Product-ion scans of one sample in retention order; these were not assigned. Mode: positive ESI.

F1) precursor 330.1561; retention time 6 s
strong (>30%): 312.2130 313.1116
medium (5-30%): 169.0856 186.0691 198.0715 207.1146 210.9678 253.1650 255.0797 256.2548 258.0509 267.1889 270.2171 271.0369 272.1086 273.0304 285.0256 295.1933
weak (<5%): 160.9684 165.1856 294.0037 302.2094

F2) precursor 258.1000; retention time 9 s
strong (>30%): 241.1478
medium (5-30%): 198.2508 240.1834
weak (<5%): 213.0905 223.1874

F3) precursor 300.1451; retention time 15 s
strong (>30%): 282.1249 283.1111
medium (5-30%): 241.1259 254.1651 265.1605
weak (<5%): 166.0754 223.2616

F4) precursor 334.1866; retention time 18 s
strong (>30%): 97.0201 101.0257 316.2274 317.1039
medium (5-30%): 99.1104 109.0945 111.0596 113.0616 123.0306 125.1446 131.1430 141.1300 148.9829 157.0702 167.0975 169.0319 171.0800 204.1184 257.1300 259.0070 271.1592 299.0447

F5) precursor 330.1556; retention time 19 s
strong (>30%): 312.0811 313.2010
medium (5-30%): 145.0929 169.1141 186.0703 207.1636 253.1821 267.2441 269.9608 271.0688 284.0811 294.1132 295.1454
weak (<5%): 197.0534 214.2725 273.1735

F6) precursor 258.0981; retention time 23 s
strong (>30%): 241.1127
medium (5-30%): 123.0257 178.9498 198.0494 199.1111 212.1673 213.2173 223.2234 239.2722 240.1804

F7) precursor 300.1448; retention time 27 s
strong (>30%): 282.1585 283.0998
medium (5-30%): 215.0008 240.1722 241.0102 242.1308 265.3239
weak (<5%): 208.1363 254.1640 258.0199

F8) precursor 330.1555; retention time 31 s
strong (>30%): 312.1672 313.1430
medium (5-30%): 145.1086 169.0745 186.1017 207.1620 253.0139 258.2250 267.2315 270.2007 271.0897 272.2058 286.1566 295.2400
weak (<5%): 137.0483 187.0744 255.2361 256.1209 287.1012

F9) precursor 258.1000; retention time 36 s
strong (>30%): 241.0976
medium (5-30%): 213.1691 223.2010 240.0803

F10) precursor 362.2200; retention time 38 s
strong (>30%): 345.1519
medium (5-30%): 97.1058 99.0728 101.0882 113.0316 115.0319 141.1663 157.0965 285.2029 301.9926 303.1183 317.1187 319.2001 327.0977 344.2196
weak (<5%): 95.0658 109.0389 320.0838 326.1927

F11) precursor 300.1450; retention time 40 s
strong (>30%): 282.1590 283.1836
medium (5-30%): 153.0561 241.2108 244.1698 254.2001 255.2330 258.2968 265.1693
weak (<5%): 168.1204 212.1702 291.2721

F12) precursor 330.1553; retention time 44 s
strong (>30%): 313.1560
medium (5-30%): 169.0614 186.2015 207.1894 253.1379 255.1601 267.2629 270.1494 271.1307 272.2370 295.2266 312.2259
weak (<5%): 145.0586 244.9524 285.1889

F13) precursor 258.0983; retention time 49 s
strong (>30%): 241.0871
medium (5-30%): 186.0735 198.0501 212.0677 213.1473 214.1037 216.9704 223.0929

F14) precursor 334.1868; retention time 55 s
strong (>30%): 101.1362 113.1475 115.0692 167.1159 169.1888 171.0719 317.2379
medium (5-30%): 97.0929 99.1195 109.1442 111.0627 139.0953 141.1814 149.1617 155.1734 157.0510 257.1455 271.2048 274.2112 289.2131 299.2545 316.2190

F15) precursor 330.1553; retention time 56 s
strong (>30%): 313.1485
medium (5-30%): 169.0916 186.0655 195.1928 207.1426 238.0326 245.0492 253.1192 256.1759 258.1938 267.0176 270.2785 288.8442 294.1438 295.1421 312.2765
weak (<5%): 187.0762 240.9369 271.2331 271.9500

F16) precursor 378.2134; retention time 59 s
strong (>30%): 360.1064 361.1128
medium (5-30%): 85.0521 99.0466 113.1415 123.1192 131.0276 140.8635 142.0772 151.1293 157.0836 248.1705 292.9695 315.0108 318.0481 319.1453 320.2121 332.7708 337.0892 342.2485 343.2772 355.0982

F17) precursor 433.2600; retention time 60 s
strong (>30%): 320.9642 372.9870 415.1318 416.2429
medium (5-30%): 85.1188 99.0845 127.1086 141.0123 210.9042 261.2649 275.1869 289.2294 313.1429 321.9063 322.8836 329.2192 345.1053 351.0073 375.1957 387.1953 389.0556 397.2648

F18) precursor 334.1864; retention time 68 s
strong (>30%): 97.0532 113.0646 115.1142 317.1574
medium (5-30%): 85.1034 99.0784 109.0173 111.0453 123.0790 125.1513 139.1645 141.0749 149.0414 155.0738 157.1646 167.0499 169.1240 171.0516 257.1491 275.1436 299.1784 316.2466

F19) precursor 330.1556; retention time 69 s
strong (>30%): 313.1432
medium (5-30%): 169.1687 186.1610 198.1522 207.2142 253.1704 270.1050 272.3212 286.2383 289.1172 294.2783 295.2154 311.3816 312.2029
weak (<5%): 255.1124 267.2055 271.0617 285.0918

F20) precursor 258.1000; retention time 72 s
strong (>30%): 241.1349
medium (5-30%): 223.1055 240.2426
weak (<5%): 200.1276 211.9538 213.1072

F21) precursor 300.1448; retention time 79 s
strong (>30%): 282.2910 283.1366
medium (5-30%): 112.1383 165.1370 171.0777 200.1747 211.2080 212.1178 238.1528 240.0869 241.1830 242.0609 254.2459 255.1137 256.2086 257.2686 258.7866 260.0622 265.2054
weak (<5%): 253.0836 269.9849 272.0775

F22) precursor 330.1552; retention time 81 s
strong (>30%): 313.1064 330.1542
medium (5-30%): 186.0501 207.1775 253.1908 270.0583 312.1579
weak (<5%): 169.1173 230.1611 242.1438 244.2817 245.0655 255.0769 267.1819 271.0284 272.1839 285.1734 286.1307 294.2495 295.1967 311.3028 313.7084

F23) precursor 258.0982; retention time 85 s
strong (>30%): 241.2100
medium (5-30%): 213.2158 222.2422 223.1809 240.1304
weak (<5%): 198.8232

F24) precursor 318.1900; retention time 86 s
strong (>30%): 157.1502 301.1297
medium (5-30%): 97.0585 99.0457 101.0682 113.0920 115.0797 123.0597 127.0840 283.0732 300.1257
weak (<5%): 111.0791 141.0607 155.1370 241.2488 255.2297

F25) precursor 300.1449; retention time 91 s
strong (>30%): 282.2063 283.0890
medium (5-30%): 254.1267
weak (<5%): 155.1526

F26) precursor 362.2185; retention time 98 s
strong (>30%): 345.1296
medium (5-30%): 97.0685 99.1189 113.1025 156.9663 285.2850 299.1567 302.2625 303.0178 304.9955 319.1332 327.1650 344.0891
weak (<5%): 115.0933 123.1041 215.0857 277.1165 321.1039

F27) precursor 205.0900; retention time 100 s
strong (>30%): 147.1591 149.0959 177.1420 187.1098
medium (5-30%): 123.0918 132.9158 145.1818 159.1476 161.1525 163.1413
weak (<5%): 81.1092 119.1573

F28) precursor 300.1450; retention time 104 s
strong (>30%): 282.1710 283.1333
medium (5-30%): 212.1640 239.9913 240.9323 255.2983 256.2041 265.1285

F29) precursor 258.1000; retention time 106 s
strong (>30%): 241.1212
medium (5-30%): 213.1056 222.8569

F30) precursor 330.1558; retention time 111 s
strong (>30%): 312.1292 313.2163
medium (5-30%): 145.1454 169.1435 186.1458 197.1785 200.1036 207.1704 241.9406 253.2530 255.2800 267.3248 269.0106 270.1264 271.0255 272.0851 284.2177 288.8792 295.1962
weak (<5%): 139.0757 165.1683 245.0302

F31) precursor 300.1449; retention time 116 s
strong (>30%): 282.1369 283.1896
medium (5-30%): 169.0938 241.2291 254.2350 256.9680 259.0601 264.3224
weak (<5%): 226.2761 240.1567 265.1997

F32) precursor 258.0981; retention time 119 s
strong (>30%): 241.1867
medium (5-30%): 168.9916 198.0516 213.1312 214.8825 223.1727
weak (<5%): 129.1575

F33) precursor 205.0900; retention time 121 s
strong (>30%): 149.1125 161.1044 177.1618 187.2110
medium (5-30%): 115.1186 145.0107 147.0940 159.0613 162.1266 176.2121
weak (<5%): 108.9962 132.9524

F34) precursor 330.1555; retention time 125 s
strong (>30%): 313.1389 330.1584
medium (5-30%): 186.1909 253.1327 295.1080
weak (<5%): 169.1436 192.9982 197.2270 198.0657 207.1016 225.0652 253.9630 255.1563 258.1877 267.1932 270.0010 272.1585 302.1855

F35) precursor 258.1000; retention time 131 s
strong (>30%): 241.0676
medium (5-30%): 223.0753 240.0156
weak (<5%): 198.2272 212.0882

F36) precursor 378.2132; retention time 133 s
strong (>30%): 369.3431
medium (5-30%): 88.0590 99.0472 342.8062 360.0679 360.9918
weak (<5%): 320.1637

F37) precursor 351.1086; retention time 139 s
strong (>30%): 171.1105 210.1028 211.2204 218.2669 293.1808 308.2092 333.2895
medium (5-30%): 123.1174 133.1543 163.1253 164.1637 172.1844 192.1306 193.2491 219.1862 239.1118 267.1798 292.1440 305.3708 314.0346 315.1358 319.3130

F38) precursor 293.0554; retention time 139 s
strong (>30%): 197.0409 215.0662 260.9889 275.0396
medium (5-30%): 243.0537

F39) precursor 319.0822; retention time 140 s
strong (>30%): 199.1101 221.1714 243.9189 272.2171 273.1441 299.1371 300.2006 301.1075
medium (5-30%): 89.1120 133.1358 157.0858 163.2068 164.2049 177.1385 242.9899 258.2909 259.0914 261.1279 265.2042 277.0968 287.1452 302.1278

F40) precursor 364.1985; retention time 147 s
strong (>30%): 114.0665 185.0425 203.0530 207.0624 265.1044
medium (5-30%): 96.0846 117.9687 141.0485 191.0409 199.7782 215.0787 220.2516 247.9735 251.1110 267.1094 301.6798 350.7590

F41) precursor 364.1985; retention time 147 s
strong (>30%): 114.1436 193.1771 194.1320 207.0084 251.1838 265.1249 332.1744 346.3494 347.1634 355.6805
medium (5-30%): 185.0228 190.9944 203.0765 209.1481 214.9608 267.2075 277.1702 296.9959 305.2209 306.2639 307.0887 345.1264

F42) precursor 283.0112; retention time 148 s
strong (>30%): 89.0796 133.0674 177.1223
medium (5-30%): 195.2316 215.1388 221.1689 225.0604 239.2425 251.1503 265.2492
weak (<5%): 219.1720 223.2290 237.1757

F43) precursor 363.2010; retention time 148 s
strong (>30%): 215.0773 265.1058 266.1085
medium (5-30%): 128.0767 193.0948 207.0626 208.0670 339.9450 340.9880

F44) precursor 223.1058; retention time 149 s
strong (>30%): 191.1228
medium (5-30%): 113.0932 117.0958 161.0990 165.1457 177.2294 195.1936 205.1263

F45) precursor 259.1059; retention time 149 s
strong (>30%): 211.1139 241.1198
medium (5-30%): 152.1391 213.2679 223.2646 229.1148 239.1263 242.2406
weak (<5%): 123.9491 163.1851 215.0555 216.2607 227.1244

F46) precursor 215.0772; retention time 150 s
strong (>30%): 119.0325
medium (5-30%): 101.1382 154.0363 165.1465 171.1142 197.1329
weak (<5%): 97.0665

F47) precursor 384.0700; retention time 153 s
strong (>30%): 283.1181 305.1073 384.0667
medium (5-30%): 124.0446

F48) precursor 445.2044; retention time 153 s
strong (>30%): 436.7216 437.3770
medium (5-30%): 275.1140 363.1622 385.3001 427.2488 428.2549 429.2245
weak (<5%): 245.2538

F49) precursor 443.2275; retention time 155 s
strong (>30%): 383.0677 434.8368
medium (5-30%): 255.0697 271.1841 273.1144 292.9966 311.3777 313.2177 361.1159 374.9507 382.1678 383.9494 385.1119 411.2680 425.1992
weak (<5%): 181.1731 195.0987 197.2382 295.1464 369.3911 380.9452

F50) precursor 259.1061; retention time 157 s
strong (>30%): 241.1728
medium (5-30%): 151.9170 177.0630 211.1589 215.1375 229.0246 242.2488
weak (<5%): 159.1910 217.0291 244.0308

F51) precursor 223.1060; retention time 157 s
strong (>30%): 191.1373
medium (5-30%): 117.1249 205.1550
weak (<5%): 181.1521

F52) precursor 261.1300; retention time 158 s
strong (>30%): 183.0353 229.0340 261.1266
medium (5-30%): 243.2439
weak (<5%): 114.0975 161.1424 225.1826 242.2074

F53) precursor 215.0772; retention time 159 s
strong (>30%): 101.1364 119.1533
medium (5-30%): 137.0975 154.0452 155.1434 172.1906 193.1379

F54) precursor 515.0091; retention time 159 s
strong (>30%): 104.9923 186.9957 268.9991

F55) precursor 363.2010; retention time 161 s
strong (>30%): 208.0662 215.0773 266.1086
medium (5-30%): 207.0629 265.1054 283.1338
weak (<5%): 113.0596 114.0635

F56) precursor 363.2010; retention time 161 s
strong (>30%): 193.0934 208.0941 215.0941 266.0835
medium (5-30%): 207.0805 265.1147 267.1931 281.1794 282.2203 283.2415
weak (<5%): 331.1843

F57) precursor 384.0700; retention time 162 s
strong (>30%): 305.1006
medium (5-30%): 123.9858 283.0819

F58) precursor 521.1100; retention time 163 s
strong (>30%): 186.9956 268.9989
medium (5-30%): 104.9923 127.0544 133.0859 134.0861 215.0775 229.7831 299.0404
weak (<5%): 93.9626 153.8516 330.9954 339.3787 492.5175 516.6774

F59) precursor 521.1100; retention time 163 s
strong (>30%): 351.0001 461.0676
medium (5-30%): 350.3670 439.1095 503.3027 504.3715
weak (<5%): 269.0795

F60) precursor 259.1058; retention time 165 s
strong (>30%): 211.0659 241.1431
medium (5-30%): 129.0274 141.1736 152.1174 177.0995 185.0764 189.1815 193.1218 195.2083 213.1040 227.0501 228.9266 242.1791
weak (<5%): 158.9470

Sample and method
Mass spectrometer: LTQ Velos ETD
Run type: pooled QC
Method: LC-MS/MS lipidomics, positive mode
Title: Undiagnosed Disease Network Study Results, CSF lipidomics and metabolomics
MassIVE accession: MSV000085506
